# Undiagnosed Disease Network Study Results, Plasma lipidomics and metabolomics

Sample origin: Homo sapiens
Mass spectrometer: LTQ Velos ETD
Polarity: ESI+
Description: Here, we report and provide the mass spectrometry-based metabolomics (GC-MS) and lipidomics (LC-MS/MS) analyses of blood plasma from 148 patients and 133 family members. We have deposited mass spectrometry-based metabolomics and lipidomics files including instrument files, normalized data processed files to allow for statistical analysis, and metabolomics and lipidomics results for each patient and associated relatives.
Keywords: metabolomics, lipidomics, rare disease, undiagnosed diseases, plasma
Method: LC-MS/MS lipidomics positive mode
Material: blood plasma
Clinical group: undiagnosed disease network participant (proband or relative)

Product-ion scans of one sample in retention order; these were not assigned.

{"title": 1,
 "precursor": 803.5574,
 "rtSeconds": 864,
 "mz": [203.1273,204.0908,219.1520,220.1441,221.1293,729.7041,730.4495,784.6332,785.6843,786.5071],
 "intensity": [0.071,0.043,1.000,0.787,0.182,0.058,0.085,0.042,0.091,0.356]}

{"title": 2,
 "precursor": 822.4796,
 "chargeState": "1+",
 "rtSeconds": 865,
 "mz": [184.0733,330.1056,386.1349,386.1770,548.2727,604.3300,766.4398,822.4885],
 "intensity": [0.025,0.039,0.014,0.016,0.111,0.066,0.327,1.000]}

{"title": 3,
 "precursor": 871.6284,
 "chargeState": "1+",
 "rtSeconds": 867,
 "mz": [219.1926,381.1758,560.2820,653.4610,742.2639,746.9583,751.7435,753.8049,762.3160,775.2664,786.5053,787.6092,789.5917,790.5859,797.7067,811.3785,812.3137,813.0292,813.8403,827.6964,854.0246,854.8068],
 "intensity": [1.000,0.061,0.079,0.082,0.087,0.075,0.063,0.087,0.057,0.058,0.466,0.117,0.264,0.094,0.099,0.244,0.154,0.107,0.101,0.252,0.089,0.083]}

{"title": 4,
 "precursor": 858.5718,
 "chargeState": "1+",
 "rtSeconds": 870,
 "mz": [422.1508,498.2471,578.1625,622.4288,629.6478,632.4312,640.2926,641.6885,649.5652,673.5716,713.5922,722.5875,762.8757,773.3990,776.9724,798.8630,799.7922,808.0998,815.0458,822.6192,840.5658,841.5076],
 "intensity": [0.240,0.250,0.253,0.246,0.252,0.372,1.000,0.414,0.262,0.544,0.333,0.251,0.327,0.904,0.549,0.583,0.414,0.337,0.365,0.730,0.387,0.428]}

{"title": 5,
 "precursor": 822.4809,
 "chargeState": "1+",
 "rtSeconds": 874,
 "mz": [98.0997,101.8501,117.0949,128.9540,184.0733,185.0774,209.8394,299.6950,386.1762,477.4557,529.0923,534.3737,548.2698,604.3331,639.4913,667.9347,670.7855,719.9415,766.4409,822.4882],
 "intensity": [0.011,0.010,0.009,0.012,0.217,0.012,0.009,0.009,0.038,0.011,0.010,0.009,0.023,0.106,0.033,0.009,0.009,0.010,0.095,1.000]}

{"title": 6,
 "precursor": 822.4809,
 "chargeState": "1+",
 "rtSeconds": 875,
 "mz": [184.0763,386.1249,548.3076,588.5498,604.3698,639.6350,737.3463,740.6754,762.1340,763.5185,764.5364,766.4843,778.2156,779.4081,794.6704,804.6802],
 "intensity": [0.135,0.145,0.071,0.054,1.000,0.071,0.209,0.082,0.051,0.371,0.079,0.721,0.047,0.044,0.044,0.192]}

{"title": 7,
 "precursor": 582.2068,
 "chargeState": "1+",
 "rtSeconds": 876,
 "mz": [237.1385,311.1055,371.1572,533.1110],
 "intensity": [0.401,0.046,0.063,1.000]}

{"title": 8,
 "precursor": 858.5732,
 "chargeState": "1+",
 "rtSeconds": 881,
 "mz": [534.4880,545.5317,578.2336,673.4293,674.4406,682.4693,696.4929,718.7724,771.4274,772.9760,773.6530,776.4254,777.0984,783.4765,798.5822,799.5552,800.5724,826.5330,828.7073,840.5129,841.6729,846.7226],
 "intensity": [0.298,0.174,0.155,0.854,0.217,0.160,0.205,0.156,0.230,0.606,0.956,0.511,0.344,0.152,0.788,0.442,1.000,0.287,0.189,0.654,0.444,0.314]}

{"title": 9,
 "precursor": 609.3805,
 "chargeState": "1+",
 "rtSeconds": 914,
 "mz": [195.0244,363.2064,403.1735,419.3276,422.8074,451.3975,464.0457,475.2689,477.3493,495.3734,506.7013,515.4034,517.5540,527.1049,533.4437,549.1826,551.3998,553.4596,567.3555,590.6774,591.5021,592.4932],
 "intensity": [0.179,0.306,0.227,0.744,0.188,0.202,0.251,1.000,0.258,0.189,0.197,0.150,0.151,0.411,0.173,0.380,0.719,0.387,0.158,0.273,0.825,0.514]}

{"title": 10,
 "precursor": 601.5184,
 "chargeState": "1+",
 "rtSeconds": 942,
 "mz": [133.0152,135.1065,149.0237,151.1788,161.0791,163.0718,175.1115,189.1334,245.1916,247.2437,263.1616,265.2097,314.2406,315.2947,319.2420,321.2148,509.5697,527.4227,545.5067,583.5456,584.4871,601.5222],
 "intensity": [0.056,0.076,0.133,0.059,0.101,0.122,0.059,0.055,0.123,0.161,0.457,0.552,0.077,0.063,0.565,0.143,0.071,0.244,0.062,0.077,0.058,1.000]}

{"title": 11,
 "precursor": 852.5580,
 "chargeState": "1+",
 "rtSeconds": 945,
 "mz": [282.9446,570.5114,592.5275,610.4481],
 "intensity": [1.000,0.342,0.364,0.085]}

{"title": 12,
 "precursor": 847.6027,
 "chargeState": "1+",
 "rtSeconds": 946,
 "mz": [233.2124,459.2412,509.2049,522.3541,547.4661,565.5416,574.5560,583.5125,602.6141,693.5748,721.3813,724.4355,762.5604,763.2503,765.4373,766.4708,771.8480,787.9710,788.6698,789.6567,829.4663,830.5220],
 "intensity": [0.152,0.177,0.427,0.184,0.346,0.145,0.255,0.137,0.173,0.137,0.137,0.128,0.478,0.285,0.219,0.185,0.188,0.367,1.000,0.425,0.702,0.458]}

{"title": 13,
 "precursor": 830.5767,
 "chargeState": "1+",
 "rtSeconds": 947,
 "mz": [184.0160,570.5897,571.6329,645.5176,673.5699,674.5091,684.5378,685.5441,686.4655,689.9035,730.4771,743.5825,745.2481,748.5178,770.6727,771.6411,772.4758,773.1942,784.5456,786.5922,812.5845,813.6160],
 "intensity": [0.726,0.189,0.117,1.000,0.081,0.148,0.271,0.999,0.134,0.083,0.222,0.310,0.145,0.358,0.168,0.129,0.123,0.103,0.217,0.083,0.438,0.121]}

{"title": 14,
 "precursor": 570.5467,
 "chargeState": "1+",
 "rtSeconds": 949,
 "mz": [123.0347,135.1036,137.1266,149.1959,151.1938,158.1521,225.1871,254.2719,271.2341,272.2655,328.3142,496.4995,514.3305],
 "intensity": [0.040,0.106,0.048,0.072,0.051,0.042,0.410,0.211,0.071,1.000,0.152,0.145,0.119]}

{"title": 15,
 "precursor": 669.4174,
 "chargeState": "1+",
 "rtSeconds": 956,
 "mz": [308.2619,309.2878,311.2541,361.9037,477.4029,528.6577,539.4441,553.7125,575.0026,584.2579,587.2915,593.2083,595.1765,606.3297,610.4164,611.3981,613.3962,626.6619,633.5928,634.5662,651.2971,652.5925],
 "intensity": [0.247,0.065,0.054,0.076,0.399,0.042,0.045,0.051,0.042,0.089,0.065,0.054,0.047,0.044,0.182,1.000,0.125,0.044,0.042,0.128,0.380,0.107]}

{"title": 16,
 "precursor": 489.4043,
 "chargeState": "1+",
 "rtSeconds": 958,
 "mz": [431.4334,480.9127],
 "intensity": [1.000,0.112]}

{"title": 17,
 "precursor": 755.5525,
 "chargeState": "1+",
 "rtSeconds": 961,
 "mz": [184.0732,185.0768,514.4587,570.5462,638.4512,697.5251],
 "intensity": [1.000,0.124,0.215,0.106,0.258,0.053]}

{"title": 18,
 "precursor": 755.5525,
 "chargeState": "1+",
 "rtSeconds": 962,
 "mz": [184.0340,570.5665,697.5652],
 "intensity": [0.130,1.000,0.365]}

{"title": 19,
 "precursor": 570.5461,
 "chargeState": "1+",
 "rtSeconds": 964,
 "mz": [121.0572,123.1558,135.0747,137.0616,149.1036,207.2192,225.1454,254.2503,271.2954,272.2669,328.2798,496.5706],
 "intensity": [0.042,0.043,0.084,0.055,0.059,0.048,0.439,0.218,0.052,1.000,0.141,0.128]}

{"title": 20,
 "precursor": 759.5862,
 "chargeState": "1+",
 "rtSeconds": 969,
 "mz": [184.1145,185.1056,247.2520,281.0964,432.3559,502.0962,503.2633,569.5000,570.5239,572.6008,573.3775,574.5475,615.3135,685.5495,697.6996,699.3539,700.3702,701.3747,703.0538,723.7429,729.6515,741.0045],
 "intensity": [1.000,0.164,0.155,0.461,0.234,0.162,0.152,0.169,0.475,0.296,0.139,0.231,0.146,0.191,0.223,0.211,0.212,0.343,0.151,0.174,0.125,0.313]}

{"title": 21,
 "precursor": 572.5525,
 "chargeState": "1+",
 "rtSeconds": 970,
 "mz": [121.0695,123.0518,135.0316,136.0547,137.0511,149.1308,151.0701,163.1146,173.1392,208.1790,225.1484,226.1529,254.2380,255.2274,272.2627,273.2466,274.2316,328.2969,329.2825,497.4769,498.5450,515.5012],
 "intensity": [0.051,0.064,0.099,0.054,0.056,0.075,0.051,0.046,0.041,0.049,0.445,0.367,0.181,0.203,0.892,1.000,0.130,0.125,0.182,0.193,0.042,0.049]}

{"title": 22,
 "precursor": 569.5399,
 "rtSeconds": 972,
 "mz": [123.0435,135.0641,137.0589,149.0495,207.1456,225.1244,254.2371,271.2990,272.2445,328.2873,496.4612],
 "intensity": [0.049,0.093,0.050,0.057,0.044,0.459,0.229,0.040,1.000,0.127,0.125]}

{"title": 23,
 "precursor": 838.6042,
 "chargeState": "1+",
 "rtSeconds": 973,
 "mz": [184.1612,549.2582,653.6338,698.6127,779.7229,780.6248,802.5259,803.6030,806.6644,838.5947],
 "intensity": [0.053,0.057,0.090,0.053,0.060,0.516,1.000,0.110,0.136,0.173]}

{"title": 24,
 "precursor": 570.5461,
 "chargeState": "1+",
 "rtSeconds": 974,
 "mz": [121.0444,135.0991,137.0835,149.0450,151.1588,172.2135,225.2356,226.2233,272.3228,273.2922,328.3359,496.5499,497.5483],
 "intensity": [0.046,0.084,0.054,0.052,0.044,0.041,0.442,0.081,1.000,0.231,0.155,0.123,0.047]}

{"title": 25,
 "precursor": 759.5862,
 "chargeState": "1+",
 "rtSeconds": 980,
 "mz": [184.0416,462.0762,500.2599,502.3954,503.2657,504.2440,572.7222,574.6438,576.4917,597.5820,618.5566,620.7618,633.1278,635.5211,699.8060,700.6636,701.6923,715.7251,723.5719,730.4374,740.7655,741.6603],
 "intensity": [0.992,0.195,0.366,0.289,0.155,0.151,0.221,0.181,0.594,0.300,0.146,0.947,0.214,0.237,0.200,0.317,0.266,1.000,0.152,0.249,0.332,0.460]}

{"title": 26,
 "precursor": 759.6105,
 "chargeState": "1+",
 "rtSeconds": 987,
 "mz": [184.1650,282.1233,430.2609,436.0917,487.3650,488.5253,500.4933,518.5286,574.4321,576.4756,577.5981,621.1082,636.5416,700.5801,701.6566,715.0268,715.9628,730.6989,738.5660,741.5482,742.6906,743.6542],
 "intensity": [0.915,0.200,0.107,0.095,0.110,0.096,0.087,0.142,0.191,0.439,0.102,0.108,0.150,1.000,0.279,0.122,0.266,0.229,0.145,0.230,0.133,0.090]}

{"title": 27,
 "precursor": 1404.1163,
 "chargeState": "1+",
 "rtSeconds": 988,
 "mz": [701.5894,702.5766,703.5658,716.5917,884.6514,885.6514,886.6158],
 "intensity": [0.883,1.000,0.256,0.045,0.558,0.825,0.234]}

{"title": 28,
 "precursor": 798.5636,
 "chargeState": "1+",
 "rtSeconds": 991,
 "mz": [183.9693,444.1703,503.2199,613.4960,650.4018,680.3994,695.3176,712.4593,724.5345,738.5120,739.4799,740.4482,780.6006,781.5124],
 "intensity": [1.000,0.488,0.767,0.756,0.448,0.613,0.091,0.098,0.057,0.229,0.611,0.786,0.044,0.172]}

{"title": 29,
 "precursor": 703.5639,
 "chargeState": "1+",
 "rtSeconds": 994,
 "mz": [184.0117,185.0100,186.0204,685.5757],
 "intensity": [1.000,0.328,0.144,0.148]}

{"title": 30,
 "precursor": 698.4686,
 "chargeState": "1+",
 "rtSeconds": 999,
 "mz": [443.1771,499.2395,515.4620,555.3019,611.3647],
 "intensity": [0.053,1.000,0.044,0.803,0.188]}

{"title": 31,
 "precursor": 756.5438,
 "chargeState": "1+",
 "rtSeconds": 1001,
 "mz": [184.0450,185.0283,186.0383,571.5831],
 "intensity": [1.000,0.294,0.099,0.119]}

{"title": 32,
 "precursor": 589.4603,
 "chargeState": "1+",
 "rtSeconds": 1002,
 "mz": [253.1375,277.0923,507.2098,521.2806,528.3646,531.3469,571.3602,572.4945,589.4558],
 "intensity": [0.047,0.041,0.041,0.041,0.050,1.000,0.171,0.051,0.409]}

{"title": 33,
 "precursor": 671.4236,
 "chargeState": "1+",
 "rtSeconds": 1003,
 "mz": [184.1248,258.2509,283.2535,385.3662,415.2541,419.2964,484.7234,543.3361,547.6658,552.5870,581.3313,589.1572,611.6361,612.3883,613.4396,625.4707,627.3116,631.6444,635.5021,652.9116,653.6220,654.6782],
 "intensity": [0.111,0.092,0.135,0.141,0.162,0.091,0.133,0.111,0.114,0.121,0.122,0.226,0.474,1.000,0.694,0.104,0.111,0.091,0.172,0.212,0.534,0.190]}

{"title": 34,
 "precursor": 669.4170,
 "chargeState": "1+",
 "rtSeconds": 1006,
 "mz": [250.0366,283.2030,311.1211,341.2261,370.3428,525.5645,526.4481,531.6332,535.5358,544.6824,546.7998,551.6512,568.9186,572.2968,582.8011,584.4821,609.8455,611.3837,613.6175,624.4407,633.3041,651.2396],
 "intensity": [0.166,0.293,0.183,0.400,0.128,0.172,0.110,0.139,0.125,0.137,0.177,0.124,0.173,0.105,0.120,0.140,0.201,1.000,0.131,0.157,0.102,0.452]}

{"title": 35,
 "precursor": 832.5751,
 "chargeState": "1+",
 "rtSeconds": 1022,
 "mz": [184.0627,185.0615,186.0527,750.6501],
 "intensity": [1.000,0.215,0.081,0.141]}

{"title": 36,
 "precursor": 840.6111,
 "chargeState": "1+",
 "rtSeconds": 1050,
 "mz": [184.0656,603.5808,627.4957,653.5385,655.6124,657.4337,742.7667,778.6985,780.6121,781.4821,782.5934,796.3776,797.3942,802.5942,803.6049,806.6536,822.6468,823.6616],
 "intensity": [0.214,0.185,0.130,0.055,0.233,0.082,0.052,0.043,0.159,0.979,1.000,0.150,0.121,0.380,0.124,0.050,0.080,0.046]}

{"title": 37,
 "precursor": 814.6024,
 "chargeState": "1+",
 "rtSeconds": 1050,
 "mz": [627.5767,628.5695,629.5110,756.4999],
 "intensity": [0.114,0.194,1.000,0.148]}

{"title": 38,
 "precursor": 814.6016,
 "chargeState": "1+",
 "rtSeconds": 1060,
 "mz": [627.5211,628.5837,629.5128,673.4316,756.5441],
 "intensity": [0.121,0.195,1.000,0.099,0.324]}

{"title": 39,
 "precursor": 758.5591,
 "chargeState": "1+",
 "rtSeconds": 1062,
 "mz": [184.0965,185.0807,186.0782],
 "intensity": [1.000,0.264,0.104]}

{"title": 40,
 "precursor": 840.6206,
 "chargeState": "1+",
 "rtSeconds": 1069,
 "mz": [655.7234,781.7888,782.7314],
 "intensity": [0.204,0.105,1.000]}

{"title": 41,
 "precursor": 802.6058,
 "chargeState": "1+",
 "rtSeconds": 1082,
 "mz": [96.8582,146.9815,148.9787,181.1717,184.0732,188.8403,194.2223,212.7949,219.0961,234.8824,237.2953,337.6845,401.3709,444.2195,445.2268,597.4783,619.4644,651.3920,674.6494,720.4578,785.0660],
 "intensity": [0.049,0.274,0.053,0.058,1.000,0.062,0.049,0.057,0.054,0.065,0.063,0.051,0.056,0.060,0.097,0.073,0.554,0.056,0.085,0.514,0.069]}

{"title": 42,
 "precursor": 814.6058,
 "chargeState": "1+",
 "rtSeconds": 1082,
 "mz": [95.0848,109.1009,133.1004,184.0732,203.1790,341.3041,342.3083,343.3115,628.5438,629.5431,673.5162],
 "intensity": [0.041,0.045,0.043,1.000,0.042,0.114,0.157,0.058,0.051,0.287,0.059]}

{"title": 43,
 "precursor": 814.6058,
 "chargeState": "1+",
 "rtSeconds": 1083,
 "mz": [627.4947,628.5691,629.5559,673.4656,756.5287],
 "intensity": [0.095,0.134,0.748,0.087,1.000]}

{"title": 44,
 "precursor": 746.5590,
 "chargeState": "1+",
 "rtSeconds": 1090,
 "mz": [183.9755,184.9896,186.0184,362.2000,385.2672,622.5035,728.5290],
 "intensity": [1.000,0.270,0.118,0.148,0.050,0.305,0.046]}

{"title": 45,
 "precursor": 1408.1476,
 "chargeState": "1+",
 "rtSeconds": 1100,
 "mz": [703.5801,704.5801,705.5473,718.5536,886.6520,887.6222,888.5947],
 "intensity": [0.876,1.000,0.206,0.048,0.571,0.845,0.191]}

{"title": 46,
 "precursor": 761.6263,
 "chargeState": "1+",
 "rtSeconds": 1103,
 "mz": [184.0316,186.0460,343.0544,351.3990,408.3068,463.1182,478.4725,496.2971,505.3088,506.1003,516.3096,529.3128,599.6319,600.4183,620.6724,634.1867,703.3934,704.5765,719.8065,732.4097,743.6563,745.1971],
 "intensity": [1.000,0.132,0.155,0.162,0.100,0.396,0.121,0.108,0.099,0.305,0.131,0.148,0.181,0.211,0.461,0.304,0.865,0.125,0.373,0.163,0.773,0.100]}

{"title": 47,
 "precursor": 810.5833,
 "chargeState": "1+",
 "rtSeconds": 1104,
 "mz": [124.9997,184.0732,185.0769,186.0777],
 "intensity": [0.043,1.000,0.308,0.225]}

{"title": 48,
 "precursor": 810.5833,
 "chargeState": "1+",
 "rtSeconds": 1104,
 "mz": [184.0221,185.0318,186.0527,187.0573],
 "intensity": [1.000,0.311,0.215,0.044]}

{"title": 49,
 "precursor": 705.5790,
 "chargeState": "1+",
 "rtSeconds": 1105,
 "mz": [184.0636,185.0806,186.0653,687.6797],
 "intensity": [1.000,0.278,0.103,0.121]}

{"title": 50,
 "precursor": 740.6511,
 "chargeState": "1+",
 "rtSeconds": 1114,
 "mz": [184.0331,185.0138,186.0344,710.7548,722.6492],
 "intensity": [1.000,0.249,0.087,0.057,0.131]}

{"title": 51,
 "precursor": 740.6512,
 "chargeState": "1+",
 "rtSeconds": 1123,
 "mz": [184.0746,185.0672,186.0768,599.5320,722.6321],
 "intensity": [1.000,0.213,0.089,0.123,0.107]}

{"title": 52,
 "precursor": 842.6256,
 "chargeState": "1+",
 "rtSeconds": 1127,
 "mz": [783.5832,784.6160,804.5988,805.6862],
 "intensity": [0.133,1.000,0.173,0.071]}

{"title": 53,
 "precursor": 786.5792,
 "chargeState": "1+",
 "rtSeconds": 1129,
 "mz": [184.0733,185.0769,186.0777,187.0809],
 "intensity": [1.000,0.405,0.398,0.084]}

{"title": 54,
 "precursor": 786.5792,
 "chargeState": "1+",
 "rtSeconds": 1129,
 "mz": [184.0232,185.0378,186.0493,187.0149,645.4983,743.4910],
 "intensity": [1.000,0.397,0.402,0.070,0.092,0.122]}

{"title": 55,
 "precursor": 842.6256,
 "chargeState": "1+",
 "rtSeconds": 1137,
 "mz": [656.6553,657.6497,659.4616,783.4898,784.5875,804.5689,824.5721],
 "intensity": [0.049,0.194,0.066,0.950,1.000,0.064,0.057]}

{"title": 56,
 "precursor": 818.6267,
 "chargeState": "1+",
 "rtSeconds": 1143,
 "mz": [184.1609,677.7131,759.7587,760.7098,780.6182],
 "intensity": [0.101,0.047,0.149,1.000,0.098]}

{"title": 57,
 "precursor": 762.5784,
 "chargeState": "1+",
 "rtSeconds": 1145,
 "mz": [184.0732,185.0768,186.0777,187.0811],
 "intensity": [1.000,0.452,0.477,0.108]}

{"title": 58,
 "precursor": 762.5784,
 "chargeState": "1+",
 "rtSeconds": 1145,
 "mz": [184.0656,185.0790,186.0736,187.1771],
 "intensity": [1.000,0.451,0.470,0.142]}

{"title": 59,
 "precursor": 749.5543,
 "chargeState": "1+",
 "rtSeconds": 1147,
 "mz": [162.0909,184.0723,185.0666,359.3534,360.3007,388.3693,389.4718,390.3843,391.2419,620.9338,621.6858,625.3948,731.6245],
 "intensity": [0.052,1.000,0.119,0.287,0.168,0.147,0.125,0.897,0.391,0.046,0.068,0.046,0.163]}

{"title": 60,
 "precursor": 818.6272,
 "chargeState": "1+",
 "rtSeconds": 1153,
 "mz": [184.0887,633.6913,759.7701,760.6451,780.7205],
 "intensity": [1.000,0.049,0.407,0.591,0.164]}
